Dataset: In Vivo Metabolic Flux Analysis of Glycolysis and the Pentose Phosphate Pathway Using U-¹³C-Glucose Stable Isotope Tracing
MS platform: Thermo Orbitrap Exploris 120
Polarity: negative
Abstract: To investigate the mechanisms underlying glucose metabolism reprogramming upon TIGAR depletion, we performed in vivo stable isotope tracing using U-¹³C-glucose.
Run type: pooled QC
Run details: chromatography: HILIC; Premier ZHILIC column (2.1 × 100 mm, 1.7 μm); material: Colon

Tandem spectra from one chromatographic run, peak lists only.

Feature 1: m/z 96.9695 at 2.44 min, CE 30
78.9593 (100);
96.9698 (64)

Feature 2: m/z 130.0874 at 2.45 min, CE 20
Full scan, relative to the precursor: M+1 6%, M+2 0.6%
130.0874 (100);
130.0617 (1);
130.1277 (1);
130.1130 (1);
130.1079 (1);
130.0547 (1);
130.0671 (1)

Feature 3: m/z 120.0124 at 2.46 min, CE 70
93.0207 (100);
66.0098 (31);
63.9624 (25);
79.9574 (10);
61.9883 (5);
93.9896 (3);
102.9296 (3);
65.9849 (3);
115.0808 (3)

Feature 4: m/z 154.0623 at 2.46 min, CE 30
112.0521 (100);
154.0631 (83);
141.3215 (41);
115.6391 (38);
123.0271 (35);
60.4314 (33);
75.5140 (33);
67.4416 (32)

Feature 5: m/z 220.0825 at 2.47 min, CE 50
203.0867 (100);
202.0788 (85);
201.0711 (36);
116.9528 (5);
59.0141 (5);
61.9885 (4);
88.9072 (4);
93.0461 (4);
204.1869 (4);
127.0708 (3)

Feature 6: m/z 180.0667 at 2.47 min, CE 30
79.9575 (100);
80.9653 (72);
82.9612 (64);
136.0077 (59);
81.9532 (39);
70.0300 (33);
152.0188 (31);
108.9770 (28);
150.0236 (16);
82.9696 (8);
96.9770 (7);
133.1337 (6)

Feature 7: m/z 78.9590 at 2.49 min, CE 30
78.9189 (100);
79.0175 (82);
78.9593 (24)

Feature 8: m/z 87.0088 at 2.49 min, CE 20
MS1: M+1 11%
87.0091 (100);
63.4248 (6);
73.1576 (6)

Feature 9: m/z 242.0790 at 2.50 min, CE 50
203.0865 (100);
202.0788 (94);
201.0713 (37);
109.0416 (6);
225.1503 (5)

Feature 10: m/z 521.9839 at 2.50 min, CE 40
202.0788 (100);
203.0868 (77);
201.0714 (31);
158.9258 (10);
78.9596 (6);
404.4081 (5);
391.0975 (5)

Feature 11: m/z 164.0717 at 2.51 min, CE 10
164.0717 (100);
147.0454 (33);
72.0090 (7);
100.0537 (6);
59.0460 (6)

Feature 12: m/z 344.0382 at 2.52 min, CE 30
202.0788 (100);
203.0867 (98);
201.0715 (34);
258.0390 (12);
201.0266 (11);
59.0139 (5);
53.0110 (5);
103.9359 (5);
194.1066 (5);
55.0081 (5);
149.1619 (4);
94.9709 (4)

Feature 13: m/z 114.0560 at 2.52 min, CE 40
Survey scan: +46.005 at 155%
114.0562 (100);
97.9316 (34)

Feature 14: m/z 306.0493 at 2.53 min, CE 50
202.0788 (100);
203.0867 (90);
201.0716 (34);
59.0139 (8);
116.9496 (6);
202.0414 (6);
201.8592 (4)

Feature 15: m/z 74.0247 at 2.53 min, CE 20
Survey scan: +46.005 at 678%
74.0247 (100);
58.3746 (4)

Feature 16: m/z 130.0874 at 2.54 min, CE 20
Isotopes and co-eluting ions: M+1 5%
130.0873 (100);
130.0616 (1);
130.1275 (1);
130.1076 (1);
130.0544 (1);
130.1127 (1);
130.0667 (1)

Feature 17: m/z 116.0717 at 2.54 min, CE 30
99.9258 (100);
116.0719 (74)

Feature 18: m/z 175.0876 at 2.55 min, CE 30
59.0140 (100);
130.9652 (79);
175.0884 (55);
156.9449 (52);
115.9554 (42);
159.9454 (40);
115.0044 (39)

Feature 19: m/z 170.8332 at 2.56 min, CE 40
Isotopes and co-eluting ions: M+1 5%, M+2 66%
170.8334 (100);
96.9603 (6);
66.0101 (4);
145.0268 (3)

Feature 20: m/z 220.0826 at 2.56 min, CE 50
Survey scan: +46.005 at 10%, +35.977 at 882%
202.0788 (100);
203.0869 (83);
201.0713 (30);
61.9886 (11);
59.0140 (8);
80.9654 (5);
153.8613 (3)

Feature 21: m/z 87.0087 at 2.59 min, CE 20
87.0092 (100);
64.1732 (15)

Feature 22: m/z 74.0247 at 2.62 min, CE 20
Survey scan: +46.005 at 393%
74.0248 (100);
50.4280 (3)

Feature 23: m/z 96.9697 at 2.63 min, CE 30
78.9592 (100);
96.9698 (83);
73.9795 (31);
76.0501 (26)

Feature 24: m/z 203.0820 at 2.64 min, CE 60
59.0138 (100);
201.0714 (18);
116.0511 (8);
74.0247 (3);
60.0171 (3);
61.0182 (3);
154.1259 (2);
159.0343 (2)

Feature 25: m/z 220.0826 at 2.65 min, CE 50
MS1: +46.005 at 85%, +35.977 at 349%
202.0788 (100);
203.0871 (89);
201.0712 (35);
59.0139 (8);
61.9887 (6);
100.9111 (4)

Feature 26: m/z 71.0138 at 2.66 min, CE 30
71.0139 (100);
69.7058 (5)

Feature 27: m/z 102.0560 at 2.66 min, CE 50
102.0563 (100)

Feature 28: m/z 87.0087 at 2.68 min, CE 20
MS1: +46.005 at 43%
87.0091 (100);
78.2567 (22);
85.5048 (18);
62.5789 (18)

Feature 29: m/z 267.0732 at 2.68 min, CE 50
203.0871 (100);
202.0788 (94);
201.0710 (41);
135.0321 (12);
202.0582 (3)

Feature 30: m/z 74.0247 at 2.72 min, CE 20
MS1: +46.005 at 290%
74.0248 (100);
63.4338 (4)

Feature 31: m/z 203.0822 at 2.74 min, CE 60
59.0139 (100);
201.0711 (17);
61.0181 (3);
116.0512 (3);
60.0173 (3);
74.0247 (2);
103.1015 (2);
201.0275 (2)

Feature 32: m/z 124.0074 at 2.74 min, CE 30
124.0073 (100);
79.9576 (32)

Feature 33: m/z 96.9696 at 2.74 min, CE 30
78.9590 (100);
96.9699 (64);
69.0980 (20)

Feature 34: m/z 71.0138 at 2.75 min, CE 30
71.0139 (100);
57.6464 (5)

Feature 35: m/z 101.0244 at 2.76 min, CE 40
101.0249 (100);
57.0348 (72)

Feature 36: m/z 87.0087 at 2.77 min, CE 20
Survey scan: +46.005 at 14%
87.0090 (100);
58.8708 (6)

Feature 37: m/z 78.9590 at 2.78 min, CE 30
78.9189 (100);
79.0176 (2);
78.9590 (1)

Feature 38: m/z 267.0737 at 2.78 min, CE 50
202.0788 (100);
203.0874 (86);
201.0720 (28);
135.0318 (8);
80.9174 (4);
98.9562 (4)

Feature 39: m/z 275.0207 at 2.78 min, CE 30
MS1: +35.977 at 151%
202.0788 (100);
203.0867 (79);
273.0062 (33);
201.0718 (27);
275.0213 (11);
186.9688 (10);
202.9634 (6);
158.9742 (4);
215.0391 (4)

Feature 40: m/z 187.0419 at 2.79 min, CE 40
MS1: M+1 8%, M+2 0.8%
187.0420 (100);
115.0208 (87);
71.0139 (4)
